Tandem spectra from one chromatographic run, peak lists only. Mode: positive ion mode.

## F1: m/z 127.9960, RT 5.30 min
mz        Abundance
-------------------
116.0663  1.00
57.0666   0.71
112.9719  0.64

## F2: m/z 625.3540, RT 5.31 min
mz        Abundance
-------------------
319.2130  1.00
625.3600  0.56
396.4325  0.45
308.2916  0.37
544.9526  0.36
383.1619  0.35
263.1665  0.34
585.4217  0.30
609.2917  0.30
319.2327  0.26
610.4031  0.22
410.1929  0.22
155.9906  0.21
570.2170  0.21
395.0064  0.20
439.1924  0.20
222.0552  0.19
465.2542  0.17
102.1274  0.17
255.0808  0.16
354.1098  0.16
210.0581  0.16

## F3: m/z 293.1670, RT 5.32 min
mz        Abundance
-------------------
275.2015  1.00
209.1284  0.44
277.2144  0.35
161.9199  0.28
276.2065  0.26
256.2636  0.24
163.1133  0.23
255.0794  0.23
293.1644  0.23
71.0592   0.23
218.1299  0.21
254.0500  0.21
150.0927  0.19
191.9251  0.19
172.8596  0.18
105.0755  0.18
145.1038  0.17
265.1805  0.17
97.1049   0.17
171.1096  0.17
279.0234  0.16
131.0904  0.16

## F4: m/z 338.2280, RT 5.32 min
mz        Abundance
-------------------
301.0802  1.00
338.2314  0.96
214.8672  0.67
301.1741  0.57
149.1320  0.54
283.2688  0.53
320.2588  0.52
281.1900  0.52
299.1624  0.51
172.1179  0.51
299.1379  0.51
321.1468  0.39
321.1641  0.39
255.0526  0.38
215.8894  0.37
303.1927  0.35
217.1203  0.33
294.0947  0.33
251.0795  0.33
196.2204  0.33
257.0524  0.33
169.1088  0.32

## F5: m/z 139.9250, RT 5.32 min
mz        Abundance
-------------------
102.0149  1.00
98.9608   0.18
60.9885   0.14
100.9580  0.14
115.0522  0.13
116.0533  0.08
128.0568  0.04
97.0585   0.04
99.9571   0.04
101.9571  0.03
120.0247  0.03
99.0093   0.02
128.0654  0.02

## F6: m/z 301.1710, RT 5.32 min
mz        Abundance
-------------------
301.1746  1.00
257.1907  0.43
212.2377  0.35
172.8611  0.33
284.2036  0.28
283.2014  0.26
283.2133  0.25
221.8818  0.22
189.8636  0.22
133.1029  0.21
91.0545   0.21
218.0446  0.20
261.1873  0.20
231.1721  0.19
260.0323  0.19
131.0837  0.19
163.1450  0.17
107.0520  0.17
225.1621  0.17
185.1328  0.17
203.1788  0.16
211.1500  0.16

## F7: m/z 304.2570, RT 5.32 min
mz        Abundance
-------------------
212.2360  1.00
304.2607  0.61
212.2456  0.45
289.1774  0.44
175.1098  0.30
267.0800  0.26
91.0536   0.26
173.1344  0.26
285.2112  0.25
213.2390  0.24
206.9104  0.23
220.9983  0.23
172.8594  0.22
93.0701   0.20
170.0287  0.19
266.0271  0.17
285.1495  0.17
159.0564  0.17
263.0699  0.16
287.2051  0.16
230.1651  0.15
184.8898  0.14

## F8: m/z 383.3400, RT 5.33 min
mz        Abundance
-------------------
187.1552  1.00
368.3534  0.97
341.1149  0.96
147.1196  0.83
342.1164  0.78
345.1092  0.76
316.2105  0.76
254.8715  0.71
368.2438  0.71
135.1161  0.65
260.2739  0.63
189.1635  0.63
311.2894  0.57
121.1012  0.54
105.0720  0.53
337.1640  0.52
149.1305  0.51
275.2768  0.51
305.6770  0.51
341.2159  0.49
95.0881   0.47
144.0953  0.46

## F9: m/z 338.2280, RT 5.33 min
mz        Abundance
-------------------
283.2604  1.00
301.0780  0.73
301.2068  0.72
279.1334  0.65
321.1541  0.64
301.0600  0.63
83.0514   0.61
297.0885  0.60
323.1912  0.57
137.0869  0.55
257.8409  0.55
297.1549  0.54
234.1145  0.49
214.0463  0.47
268.9636  0.45
178.0613  0.43
283.1193  0.43
95.0874   0.39
299.1496  0.39
100.0803  0.37
214.8764  0.37
185.1138  0.35

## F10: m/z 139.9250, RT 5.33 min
mz        Abundance
-------------------
102.0144  1.00
98.9652   0.70
115.0553  0.68
103.0601  0.20
116.0603  0.20
60.9852   0.20
128.0595  0.17
128.1703  0.16
99.0127   0.11
129.0698  0.09
70.0768   0.08
74.9344   0.06

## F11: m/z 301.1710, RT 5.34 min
mz        Abundance
-------------------
261.0724  1.00
212.2348  0.95
231.1764  0.68
256.1213  0.63
272.0811  0.55
137.0950  0.46
145.0984  0.46
283.2013  0.45
263.0822  0.44
147.0830  0.43
276.1921  0.36
159.0801  0.36
172.8620  0.34
175.1510  0.34
189.8664  0.34
173.0997  0.32
192.1078  0.29
262.1526  0.29
233.1565  0.28
255.2074  0.27
286.1617  0.27
240.0857  0.27

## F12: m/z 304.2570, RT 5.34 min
mz        Abundance
-------------------
212.2375  1.00
231.1909  0.51
286.1822  0.44
263.0732  0.39
287.1541  0.37
191.8918  0.32
263.1689  0.27
105.0344  0.25
289.1739  0.24
249.1497  0.22
161.1008  0.22
264.0773  0.22
179.0102  0.21
276.1926  0.21
265.0829  0.20
225.0342  0.20
199.1010  0.19
225.0167  0.19
221.8696  0.19
163.1110  0.18
91.0558   0.17
218.1476  0.17

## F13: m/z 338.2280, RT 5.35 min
mz        Abundance
-------------------
301.0728  1.00
258.1720  0.60
321.1653  0.56
221.8954  0.53
321.1429  0.48
215.0919  0.42
84.0705   0.41
252.0654  0.40
138.0535  0.39
196.0390  0.36
255.0702  0.35
323.2067  0.34
191.0325  0.32
210.0287  0.30
253.0505  0.29
282.0515  0.29
81.0680   0.29
136.0537  0.28
283.2718  0.27
212.8638  0.27
240.8877  0.27
298.0956  0.27

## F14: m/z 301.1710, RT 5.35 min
mz        Abundance
-------------------
301.1749  1.00
276.2016  0.40
231.1727  0.38
238.0860  0.36
171.1198  0.29
283.1663  0.28
259.0813  0.28
222.1450  0.27
223.0755  0.26
221.2177  0.25
172.1248  0.22
269.1094  0.19
177.0250  0.18
276.1819  0.18
212.2359  0.18
259.1998  0.18
262.0229  0.17
228.0526  0.17
201.1017  0.17
219.1509  0.17
283.2063  0.17
284.1664  0.17

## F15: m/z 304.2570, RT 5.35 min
mz        Abundance
-------------------
225.0425  1.00
289.1796  0.39
225.0689  0.39
263.0520  0.32
267.1176  0.32
226.0429  0.28
212.2345  0.27
157.0565  0.26
276.1953  0.25
221.0413  0.23
184.8849  0.23
91.0572   0.22
271.1703  0.22
265.1007  0.22
81.0724   0.21
287.1969  0.21
207.0487  0.18
105.0762  0.17
133.9848  0.17
221.0834  0.16
259.1780  0.16
179.9862  0.16

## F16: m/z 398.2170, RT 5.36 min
mz        Abundance
-------------------
357.2078  1.00
381.3541  0.98
227.0381  0.77
337.1941  0.63
339.1293  0.56
125.9788  0.53
382.1958  0.53
329.0360  0.50
284.0869  0.44
357.1505  0.42
360.1473  0.40
236.1438  0.38
213.1314  0.37
251.1813  0.36
133.1012  0.35
359.1406  0.33
273.2521  0.33
358.2153  0.32
315.0231  0.31
157.0996  0.30
191.1001  0.30
319.2141  0.28

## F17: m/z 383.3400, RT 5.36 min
mz        Abundance
-------------------
321.2408  1.00
368.3545  0.67
147.1189  0.62
366.2139  0.56
145.1037  0.51
161.1313  0.49
343.1303  0.48
266.2380  0.45
367.2469  0.45
342.1099  0.44
215.1854  0.43
254.8569  0.42
258.2307  0.40
368.2247  0.40
345.1524  0.37
346.1639  0.37
343.1942  0.36
321.2574  0.36
321.1328  0.34
191.1460  0.34
81.0690   0.33
289.0536  0.33

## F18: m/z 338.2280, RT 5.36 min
mz        Abundance
-------------------
138.0499  1.00
323.1966  0.58
321.1590  0.56
164.0629  0.44
283.2636  0.42
184.1347  0.42
301.0803  0.39
323.0820  0.36
255.0462  0.30
137.0604  0.28
304.1920  0.27
250.0630  0.25
109.0997  0.25
175.1009  0.23
213.0418  0.23
224.1731  0.23
183.1293  0.21
299.1405  0.21
303.1992  0.21
241.8708  0.20
320.2151  0.20
151.1436  0.19

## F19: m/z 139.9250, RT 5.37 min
mz        Abundance
-------------------
102.0137  1.00
98.9630   0.40
115.0555  0.36
128.0621  0.29
100.9581  0.19
60.9819   0.15
99.0110   0.08
115.0459  0.05
127.0580  0.05
130.9600  0.05
71.0155   0.05
81.0710   0.05
103.9530  0.05
102.1223  0.04
60.9894   0.04
99.9622   0.03
116.0567  0.03
121.0680  0.03

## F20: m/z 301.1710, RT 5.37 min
mz        Abundance
-------------------
147.0781  1.00
255.1725  0.98
105.0709  0.89
222.0715  0.70
239.0145  0.66
93.0699   0.63
163.1125  0.59
220.0692  0.57
213.1223  0.57
287.1480  0.57
131.0837  0.54
283.2055  0.51
283.1650  0.49
222.0023  0.49
218.8679  0.46
175.1088  0.45
229.1381  0.42
176.0458  0.42
157.1059  0.40
133.0989  0.38
221.0141  0.38
149.0906  0.38

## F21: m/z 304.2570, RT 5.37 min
mz        Abundance
-------------------
304.2557  1.00
212.2373  0.43
250.8003  0.40
275.1815  0.33
95.0374   0.32
172.8630  0.28
267.0763  0.27
263.0985  0.25
251.1687  0.23
264.0590  0.22
109.1009  0.22
225.0742  0.22
275.2253  0.21
229.0446  0.21
148.1235  0.21
266.0576  0.20
262.0327  0.20
223.0735  0.19
224.1011  0.19
121.0998  0.19
265.0749  0.17
225.0966  0.17

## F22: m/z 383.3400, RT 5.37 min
mz        Abundance
-------------------
341.1743  1.00
147.1169  0.80
135.1162  0.78
369.3541  0.71
368.3552  0.62
121.1022  0.60
93.0746   0.59
341.2360  0.55
368.2152  0.54
133.1034  0.52
233.0128  0.51
365.2049  0.50
364.1926  0.47
302.2057  0.46
211.0729  0.45
367.1931  0.44
91.0553   0.43
345.1961  0.43
367.1425  0.43
203.1824  0.42
95.0859   0.41
189.1607  0.41

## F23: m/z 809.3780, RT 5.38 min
mz        Abundance
-------------------
184.0748  1.00
763.2877  0.80
307.1891  0.39
569.0718  0.34
765.2602  0.34
579.0994  0.33
729.6111  0.30
309.0936  0.29
442.9387  0.29
530.5538  0.27
670.9869  0.27
544.8994  0.26
207.0676  0.22
788.4197  0.22
763.2613  0.22
672.9361  0.22
717.4548  0.22
453.0580  0.21
594.2014  0.21
547.1860  0.21
86.0968   0.20
315.2753  0.19

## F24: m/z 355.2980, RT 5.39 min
mz        Abundance
-------------------
337.3210  1.00
283.2613  0.80
254.8706  0.79
315.1950  0.78
164.1563  0.60
340.3208  0.54
313.1819  0.50
337.1987  0.49
286.2002  0.46
316.1023  0.42
338.1965  0.36
187.1136  0.34
310.0885  0.32
336.2379  0.31
111.0903  0.28
295.3215  0.27
255.2408  0.26
81.0708   0.24
226.1761  0.24
164.8727  0.23
228.1327  0.21
210.8867  0.21

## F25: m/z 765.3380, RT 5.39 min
mz        Abundance
-------------------
719.2478  1.00
765.3314  0.79
458.2145  0.59
609.3023  0.42
353.1969  0.39
348.1343  0.34
325.9536  0.31
720.2593  0.30
408.1586  0.27
150.1374  0.25
84.0792   0.24
196.0161  0.23
522.1697  0.20
107.0867  0.19
358.2380  0.19
503.1603  0.19
655.0735  0.19
437.2011  0.18
353.2101  0.18
308.2248  0.16
731.3156  0.16
569.3666  0.15

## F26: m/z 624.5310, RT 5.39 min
mz        Abundance
-------------------
478.1015  1.00
319.2227  0.98
475.2697  0.96
585.4055  0.76
369.1805  0.74
147.0346  0.69
363.0992  0.64
73.0351   0.56
501.3452  0.56
458.1404  0.55
344.0891  0.53
423.0840  0.49
483.0432  0.49
224.9908  0.48
606.3792  0.42
197.0419  0.41
448.1819  0.41
185.1324  0.41
493.1723  0.41
555.0350  0.41
439.1320  0.40
117.0707  0.37

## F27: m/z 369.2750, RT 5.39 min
mz        Abundance
-------------------
340.3201  1.00
283.2634  0.75
316.2127  0.43
116.1085  0.35
123.1177  0.19
341.3194  0.16
317.2156  0.10
341.3320  0.06
117.1100  0.05
291.0583  0.05
284.2705  0.05
242.1778  0.05
269.8933  0.05
342.3216  0.05
317.1943  0.05
142.1241  0.04
95.0855   0.04
123.0997  0.04
177.0245  0.03
84.0833   0.03
81.0669   0.03
258.0632  0.03

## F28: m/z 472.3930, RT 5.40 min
mz        Abundance
-------------------
472.3979  1.00
216.1585  0.75
300.2827  0.28
454.3896  0.26
198.1447  0.18
169.1255  0.12
119.0856  0.11
217.1617  0.10
433.1488  0.09
198.1548  0.08
431.1753  0.08
317.1663  0.08
385.0945  0.08
278.1815  0.08
457.2623  0.07
436.3804  0.07
207.1253  0.07
149.0270  0.07
319.1805  0.06
417.3088  0.06
453.3269  0.06
248.1666  0.06

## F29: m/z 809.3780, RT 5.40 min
mz        Abundance
-------------------
764.2753  1.00
184.0729  0.86
544.1891  0.58
302.0801  0.49
564.1923  0.46
609.2790  0.39
351.1546  0.36
568.1793  0.31
395.1280  0.29
292.0747  0.29
635.9966  0.28
396.1351  0.27
455.0570  0.26
767.2953  0.26
414.2486  0.26
124.0814  0.25
397.2281  0.25
425.3141  0.24
501.1607  0.24
702.1702  0.24
95.0489   0.23
437.1976  0.23

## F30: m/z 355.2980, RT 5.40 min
mz        Abundance
-------------------
339.2212  1.00
353.2010  0.85
338.1878  0.63
340.3160  0.60
337.2012  0.56
303.1924  0.43
279.2295  0.39
317.1891  0.37
142.1502  0.35
277.0932  0.35
352.3271  0.34
166.8829  0.31
201.1242  0.31
145.0971  0.31
223.1088  0.29
341.2585  0.28
165.1171  0.28
123.1201  0.27
283.2593  0.27
318.1297  0.27
258.9625  0.26
244.9304  0.26

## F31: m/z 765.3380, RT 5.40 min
mz        Abundance
-------------------
353.1992  1.00
354.2041  0.13
351.1865  0.13
453.1221  0.13
333.1783  0.07
666.2746  0.05
453.1591  0.05
451.1223  0.05
223.0989  0.05
251.0925  0.04
261.0191  0.04
582.2183  0.04
365.1447  0.04
513.1559  0.04
666.3191  0.04
665.2888  0.04
116.1106  0.04
394.0573  0.03
666.4769  0.03
335.0256  0.03
367.7585  0.03
719.2576  0.03

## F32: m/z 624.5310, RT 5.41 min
mz        Abundance
-------------------
319.2249  1.00
517.4204  0.63
317.0781  0.59
335.1624  0.29
119.0854  0.26
468.0689  0.22
367.1687  0.22
170.0034  0.20
220.9363  0.20
81.0726   0.19
126.0267  0.19
251.0835  0.19
274.9817  0.17
401.1733  0.17
544.8829  0.17
192.0638  0.17
355.2031  0.15
619.9824  0.15
371.1670  0.15
501.2654  0.14
607.3362  0.14
268.0698  0.14

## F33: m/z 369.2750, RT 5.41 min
mz        Abundance
-------------------
340.3215  1.00
283.2630  0.64
316.2126  0.40
341.3236  0.26
116.1090  0.20
317.2149  0.15
123.1190  0.14
285.2730  0.11
284.2646  0.10
327.1923  0.08
329.1145  0.06
266.9989  0.06
287.0896  0.06
102.0960  0.06
304.1817  0.05
84.0823   0.05
331.1473  0.04
366.3273  0.04
281.1432  0.04
331.1281  0.04
185.0095  0.04
355.0594  0.04

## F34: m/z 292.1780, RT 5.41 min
mz        Abundance
-------------------
277.2166  1.00
133.0693  0.50
213.0412  0.21
196.9848  0.21
259.2053  0.20
236.0444  0.19
81.0717   0.18
113.0624  0.16
163.1494  0.14
275.1934  0.14
107.0874  0.14
151.1161  0.12
119.0842  0.12
205.0344  0.10
263.2085  0.10
249.0769  0.10
110.0303  0.09
121.0605  0.09
219.1266  0.09
207.0972  0.08
253.0600  0.08
67.0528   0.08

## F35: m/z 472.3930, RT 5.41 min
mz        Abundance
-------------------
472.3911  1.00
216.1496  0.46
455.2514  0.37
98.9854   0.34
443.2859  0.28
434.2391  0.26
189.1258  0.26
387.2472  0.24
419.3362  0.24
432.1161  0.24
435.1073  0.20
109.0711  0.20
413.2232  0.19
173.1347  0.18
429.1146  0.18
197.1426  0.17
454.3675  0.17
270.0343  0.17
217.1707  0.16
219.0077  0.16
374.3004  0.16
432.2356  0.16

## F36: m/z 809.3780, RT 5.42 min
mz        Abundance
-------------------
184.0776  1.00
373.1664  0.61
609.9389  0.48
470.4995  0.44
395.1245  0.43
637.0360  0.39
295.1071  0.34
153.0552  0.32
519.0807  0.32
287.1985  0.31
325.1252  0.31
337.2339  0.31
371.1754  0.29
379.2322  0.29
549.1624  0.29
556.1304  0.29
454.1587  0.28
579.1105  0.28
684.2273  0.26
349.2437  0.25
488.1324  0.25
439.1089  0.25

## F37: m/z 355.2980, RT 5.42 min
mz        Abundance
-------------------
353.2025  1.00
313.1870  0.56
128.0396  0.53
286.1968  0.47
297.0494  0.46
315.1002  0.45
277.2130  0.44
254.8649  0.41
339.2060  0.40
336.1954  0.39
321.2009  0.33
164.8643  0.32
266.0768  0.30
338.3187  0.30
252.0759  0.28
187.0750  0.26
299.2365  0.26
194.1150  0.25
186.0110  0.25
337.3201  0.25
255.8692  0.24
100.1156  0.24

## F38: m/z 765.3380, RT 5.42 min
mz        Abundance
-------------------
353.1932  1.00
189.0884  0.51
569.4460  0.40
453.1389  0.40
513.1666  0.39
251.0967  0.38
750.2309  0.36
437.1949  0.36
453.1121  0.30
417.0948  0.29
637.3104  0.29
544.3091  0.29
351.1777  0.28
418.0984  0.28
640.7658  0.27
734.0884  0.27
325.0723  0.25
410.1519  0.24
289.9763  0.23
720.3599  0.23
511.1257  0.22
514.1682  0.22

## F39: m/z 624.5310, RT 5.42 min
mz        Abundance
-------------------
319.2373  1.00
450.2299  0.81
451.9278  0.62
529.1564  0.61
609.3759  0.61
524.9974  0.55
585.4036  0.55
587.1826  0.50
574.1469  0.48
217.1025  0.45
417.1913  0.40
587.4001  0.39
319.1375  0.36
254.0611  0.36
566.1885  0.33
349.1567  0.32
511.1230  0.28
213.0268  0.26
213.0434  0.26
469.1413  0.26
249.0229  0.26
565.1038  0.25

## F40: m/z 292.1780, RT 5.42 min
mz        Abundance
-------------------
275.1997  1.00
252.2308  0.84
277.1985  0.69
211.0429  0.68
277.2208  0.64
201.1154  0.62
151.1136  0.57
273.1906  0.55
135.0799  0.52
251.0467  0.50
254.0842  0.49
107.0849  0.46
252.0813  0.43
177.1282  0.42
192.9073  0.42
247.2015  0.42
236.0340  0.38
235.1686  0.37
255.0832  0.36
254.0342  0.33
195.1017  0.32
221.1118  0.32

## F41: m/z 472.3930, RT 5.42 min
mz        Abundance
-------------------
277.1497  1.00
457.2793  0.97
456.2799  0.93
201.1074  0.82
455.3127  0.81
454.1525  0.80
467.2595  0.76
165.0872  0.73
223.1438  0.72
304.0899  0.72
217.1252  0.70
453.3210  0.65
196.0619  0.60
443.4450  0.60
454.3388  0.58
392.1335  0.56
386.0915  0.54
453.2964  0.54
193.1597  0.53
221.1298  0.51
321.2015  0.51
455.3434  0.49

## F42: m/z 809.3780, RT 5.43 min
mz        Abundance
-------------------
184.0758  1.00
531.2629  0.59
333.1335  0.41
395.2117  0.38
369.1848  0.38
264.1329  0.33
227.0881  0.30
456.8416  0.30
763.2905  0.30
517.1403  0.29
705.0529  0.29
167.2065  0.28
652.4819  0.28
203.1710  0.27
298.1064  0.27
422.1013  0.25
526.5079  0.23
547.1199  0.23
728.4006  0.22
157.0876  0.22
530.5358  0.22
539.3687  0.22

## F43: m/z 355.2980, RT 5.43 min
mz        Abundance
-------------------
286.1997  1.00
254.8659  0.86
337.1885  0.72
313.1824  0.64
337.2155  0.59
277.0799  0.51
339.1626  0.51
308.2490  0.47
310.1238  0.40
318.1313  0.40
341.2527  0.39
193.8220  0.39
81.0705   0.39
295.2092  0.36
212.8849  0.36
283.2687  0.35
339.2061  0.35
339.2264  0.35
340.2315  0.34
183.1247  0.33
315.1014  0.32
340.3121  0.31

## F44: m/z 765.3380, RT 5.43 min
mz        Abundance
-------------------
735.2191  1.00
547.6655  0.92
184.0663  0.87
170.9797  0.71
470.1244  0.57
530.1534  0.57
299.0545  0.54
503.1570  0.50
670.0666  0.49
154.0084  0.48
411.2636  0.48
583.9069  0.40
239.2379  0.38
625.0391  0.37
336.1131  0.36
723.4901  0.36
392.1329  0.35
421.2256  0.35
436.1237  0.35
485.9853  0.35
648.3488  0.35
632.3106  0.35

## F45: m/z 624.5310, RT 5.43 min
mz        Abundance
-------------------
319.2161  1.00
449.0254  0.96
585.4100  0.73
375.1404  0.72
521.2839  0.61
131.0863  0.57
450.8036  0.56
587.3325  0.56
213.1085  0.55
441.4242  0.55
344.2487  0.54
187.1124  0.48
523.2748  0.46
133.0854  0.45
609.2906  0.44
382.1118  0.44
89.0590   0.44
196.0227  0.43
396.0149  0.43
320.1084  0.42
455.3459  0.42
260.2483  0.40

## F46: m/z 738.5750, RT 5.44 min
mz        Abundance
-------------------
597.4866  1.00
598.4886  0.44
317.2590  0.09
599.4965  0.09
116.1076  0.06
441.2746  0.04
238.9973  0.04
197.1292  0.04
340.3130  0.03
107.0852  0.03
317.2357  0.02
540.4260  0.02
355.2065  0.02
600.1984  0.02
639.0105  0.02
306.2832  0.02

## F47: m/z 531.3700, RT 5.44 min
mz        Abundance
-------------------
531.3652  1.00
515.2575  0.06
353.1951  0.06
497.2610  0.04
492.2478  0.04
361.1381  0.03
497.2419  0.03
253.0945  0.03
449.1689  0.02
396.0129  0.02
333.2006  0.02
420.1580  0.02
513.3549  0.02
515.3329  0.02
81.0714   0.02
273.1118  0.02
501.2854  0.02
514.7716  0.02
494.2404  0.02
513.3227  0.02
169.1069  0.02
501.3802  0.02

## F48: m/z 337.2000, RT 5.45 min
mz        Abundance
-------------------
257.0489  1.00
239.0367  0.96
303.1896  0.12
299.1021  0.11
319.2343  0.11
295.0996  0.10
235.2059  0.08
318.2367  0.08
258.0479  0.08
157.1048  0.08
240.0462  0.08
255.0500  0.07
321.1612  0.07
170.1580  0.07
283.2090  0.07
95.0879   0.07
175.1493  0.07
188.1490  0.07
297.1677  0.07
217.0902  0.07
236.0538  0.06
323.0805  0.06

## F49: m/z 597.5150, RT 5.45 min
mz        Abundance
-------------------
317.2460  1.00
384.3429  0.93
149.1381  0.66
321.2240  0.60
580.3969  0.57
351.1548  0.49
133.1038  0.47
559.2455  0.46
334.2427  0.45
241.0504  0.44
557.2651  0.43
557.2466  0.41
197.1308  0.41
95.0815   0.40
537.1102  0.40
147.1158  0.39
243.0906  0.38
93.0703   0.35
163.1187  0.35
353.1469  0.32
321.2433  0.31
91.0557   0.29

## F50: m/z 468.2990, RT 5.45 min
mz        Abundance
-------------------
184.0745  1.00
453.3141  0.62
435.2804  0.39
330.0967  0.33
286.0814  0.32
452.2954  0.30
315.2205  0.27
315.2415  0.26
329.1204  0.26
451.3257  0.23
453.2905  0.23
430.1772  0.23
427.0657  0.22
427.2769  0.21
297.2157  0.21
316.2358  0.21
248.0891  0.19
248.1798  0.19
267.0623  0.19
107.0866  0.19
120.0905  0.19
95.0926   0.19

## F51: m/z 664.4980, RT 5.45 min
mz        Abundance
-------------------
353.1994  1.00
184.0747  0.22
351.1844  0.10
371.1747  0.09
351.1214  0.07
354.2062  0.07
352.1815  0.06
241.0745  0.04
306.1263  0.04
351.1484  0.03
354.1892  0.03
125.0022  0.03
185.0785  0.02
373.2175  0.02
368.1778  0.02
370.1912  0.02

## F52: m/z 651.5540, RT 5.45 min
mz        Abundance
-------------------
617.4347  1.00
618.4389  0.34
599.4265  0.23
337.2210  0.17
635.4438  0.17
339.2127  0.12
493.3126  0.08
581.4111  0.08
338.2244  0.08
600.4301  0.07
636.4490  0.06
523.3217  0.04
587.4345  0.04
321.2051  0.03
619.4484  0.03
541.3420  0.03
582.4185  0.03
184.0719  0.03
505.3174  0.03
581.4309  0.02
337.1923  0.02
512.3163  0.02

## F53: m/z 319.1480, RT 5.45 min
mz        Abundance
-------------------
279.0940  1.00
239.0307  0.65
237.0632  0.52
282.2271  0.43
283.1597  0.42
235.0977  0.41
241.0554  0.40
231.1358  0.40
279.1275  0.40
281.0886  0.40
281.1438  0.37
280.1042  0.37
241.0798  0.31
159.1145  0.30
281.0527  0.30
229.1276  0.28
133.1018  0.28
177.1277  0.27
261.1664  0.26
265.1937  0.26
221.0284  0.25
243.2163  0.25

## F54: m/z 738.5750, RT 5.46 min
mz        Abundance
-------------------
597.4884  1.00
598.4950  0.39
598.2034  0.14
426.0989  0.09
428.0984  0.09
317.2528  0.08
598.4636  0.07
408.0876  0.07
600.2012  0.06
599.4928  0.05
337.2762  0.04
131.0884  0.04
340.3281  0.04
599.2183  0.04
427.1062  0.04
261.2221  0.04
135.1172  0.03
317.2343  0.03
426.0786  0.03
116.1053  0.03
424.0790  0.02
370.0270  0.02

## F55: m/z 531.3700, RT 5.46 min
mz        Abundance
-------------------
515.3273  1.00
497.3216  0.36
493.3145  0.25
513.3212  0.24
135.1184  0.23
498.3314  0.20
251.1510  0.19
255.2098  0.17
403.2015  0.17
387.2323  0.17
487.3964  0.17
202.1314  0.16
515.2888  0.15
513.3544  0.15
493.3647  0.14
107.0839  0.14
514.3187  0.13
303.2908  0.13
386.2270  0.13
516.3291  0.12
449.0679  0.12
447.0705  0.12

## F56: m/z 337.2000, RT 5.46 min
mz        Abundance
-------------------
257.0473  1.00
239.0375  0.81
303.1904  0.20
318.2433  0.11
299.1076  0.09
294.2541  0.08
258.0478  0.07
195.8930  0.06
240.0374  0.06
183.0105  0.06
214.0639  0.06
275.0594  0.05
294.2379  0.05
240.0508  0.05
197.1310  0.05
124.9879  0.05
199.0662  0.05
323.1924  0.05
165.0010  0.04
255.0546  0.04
226.0435  0.04
161.1352  0.04

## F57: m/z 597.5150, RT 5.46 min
mz        Abundance
-------------------
319.2238  1.00
320.2284  0.80
552.3376  0.63
305.0328  0.63
397.1989  0.63
581.3503  0.58
321.2396  0.56
81.0697   0.55
387.2240  0.44
293.2280  0.44
469.0819  0.43
559.2612  0.42
567.3176  0.41
431.1259  0.38
199.0269  0.38
317.2457  0.37
581.4515  0.37
258.0722  0.37
578.4374  0.35
369.1674  0.34
372.1710  0.34
213.1279  0.33

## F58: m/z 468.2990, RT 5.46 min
mz        Abundance
-------------------
267.0653  1.00
468.2993  0.98
429.1899  0.95
451.4154  0.87
161.0955  0.84
135.1202  0.78
433.2925  0.75
451.2952  0.75
449.2964  0.72
429.1143  0.71
453.2904  0.67
223.2124  0.64
247.2097  0.64
449.2637  0.63
307.2009  0.62
450.2998  0.60
429.1621  0.57
298.2783  0.56
339.9560  0.56
265.1201  0.55
211.1552  0.54
451.0939  0.54

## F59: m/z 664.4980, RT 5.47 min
mz        Abundance
-------------------
353.1985  1.00
184.0743  0.55
351.1832  0.21
354.2028  0.11
352.1850  0.07
251.0971  0.05
625.2675  0.04
354.2198  0.04
86.0952   0.04
241.0770  0.04
371.1724  0.04
457.3120  0.04
481.0782  0.04
431.1303  0.03
310.2120  0.03
123.1166  0.03
369.1741  0.03
352.1570  0.03
528.2543  0.03
333.1635  0.02
349.1651  0.02
351.1356  0.02

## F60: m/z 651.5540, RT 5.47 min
mz        Abundance
-------------------
617.4335  1.00
599.4220  0.25
337.2241  0.23
635.4474  0.20
618.4465  0.19
339.2097  0.13
338.2246  0.10
615.4085  0.10
581.4161  0.09
600.4271  0.08
533.3452  0.08
477.3212  0.07
587.4171  0.07
339.2310  0.07
337.1983  0.06
619.4474  0.06
493.3179  0.06
184.0750  0.05
618.4135  0.05
636.4612  0.05
636.4310  0.04
433.2764  0.04

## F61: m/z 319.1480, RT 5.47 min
mz        Abundance
-------------------
279.0785  1.00
279.0956  0.90
277.2193  0.76
245.1515  0.70
195.1131  0.65
280.0691  0.60
301.1033  0.59
240.0552  0.57
179.0999  0.54
251.1807  0.54
238.8937  0.54
235.0319  0.53
169.1030  0.51
222.1078  0.51
281.0532  0.49
284.2009  0.49
301.2179  0.48
163.1151  0.42
224.1998  0.42
277.1869  0.39
281.1190  0.39
217.0468  0.39

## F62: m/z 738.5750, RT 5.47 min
mz        Abundance
-------------------
597.4876  1.00
598.4914  0.30
317.2448  0.10
599.4970  0.08
318.2517  0.05
398.0228  0.04
306.2755  0.03
337.2674  0.03
478.2922  0.02
245.2173  0.02
122.9641  0.02
123.1154  0.02
600.4921  0.02
116.1042  0.02

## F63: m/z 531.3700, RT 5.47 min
mz        Abundance
-------------------
531.3645  1.00
361.2150  0.05
349.1244  0.03
513.3005  0.02
488.3117  0.02
491.1973  0.02
497.3087  0.02
514.2933  0.02
515.3140  0.02
495.3019  0.02
490.0977  0.02
293.0817  0.02
301.1380  0.02
492.1791  0.02
281.1715  0.02
471.1856  0.02
493.1720  0.02
385.1016  0.02
515.2879  0.02
314.9499  0.02
359.2366  0.02
429.0469  0.02

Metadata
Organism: Lecanicillium psalliotae
Mass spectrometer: Xevo TQ MS
Strain: H35
Medium: brown rice
Study: L psaliote H35 pure compared on three substrates
